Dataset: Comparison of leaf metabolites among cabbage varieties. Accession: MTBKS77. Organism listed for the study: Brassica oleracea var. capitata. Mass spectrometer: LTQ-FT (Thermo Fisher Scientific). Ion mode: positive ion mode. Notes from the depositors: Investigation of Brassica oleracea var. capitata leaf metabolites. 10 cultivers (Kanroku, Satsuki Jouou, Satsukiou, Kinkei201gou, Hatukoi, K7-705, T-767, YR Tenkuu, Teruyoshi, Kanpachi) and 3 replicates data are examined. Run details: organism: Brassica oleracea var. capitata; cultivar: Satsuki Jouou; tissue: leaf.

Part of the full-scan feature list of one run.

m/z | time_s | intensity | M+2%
377.050 | 3172 | 7.5e3 | -
380.015 | 3172 | 5.6e3 | -
810.341 | 3173 | 5.4e3 | -
1121.642 | 3175 | 2.3e4 | -
378.019 | 3175 | 1.7e4 | -
1383.400 | 3176 | 1.6e4 | -
727.414 | 3178 | 6.3e3 | -
1142.660 | 3180 | 2.0e4 | -
816.615 | 3180 | 1.6e4 | -
266.232 | 3180 | 1.4e4 | -
1424.930 | 3180 | 1.2e4 | -
235.165 | 3181 | 3.2e4 | -
269.815 | 3181 | 1.2e4 | -
727.395 | 3181 | 9.2e3 | -
811.401 | 3183 | 1.5e4 | -
1382.400 | 3183 | 1.4e4 | -
1105.668 | 3184 | 4.9e4 | -
469.354 | 3184 | 2.4e4 | -
1443.401 | 3184 | 8.3e3 | -
796.595 | 3186 | 1.4e4 | -
223.597 | 3186 | 1.0e4 | -
482.404 | 3186 | 9.4e3 | -
838.639 | 3187 | 2.4e4 | -
727.348 | 3187 | 1.5e4 | -
817.642 | 3187 | 1.0e4 | -
1123.752 | 3189 | 4.7e4 | -
376.021 | 3189 | 2.0e4 | -
1139.617 | 3189 | 1.2e4 | -
852.249 | 3189 | 1.0e4 | -
608.276 | 3189 | 7.9e3 | -
309.997 | 3191 | 2.7e4 | -
235.186 | 3191 | 1.1e4 | -
1253.533 | 3191 | 7.0e3 | -
608.316 | 3191 | 5.4e3 | -
726.391 | 3192 | 2.7e4 | -
1371.382 | 3192 | 2.0e4 | -
726.300 | 3192 | 1.8e4 | -
430.371 | 3192 | 1.8e4 | -
810.340 | 3192 | 7.3e3 | -
810.454 | 3192 | 6.3e3 | -
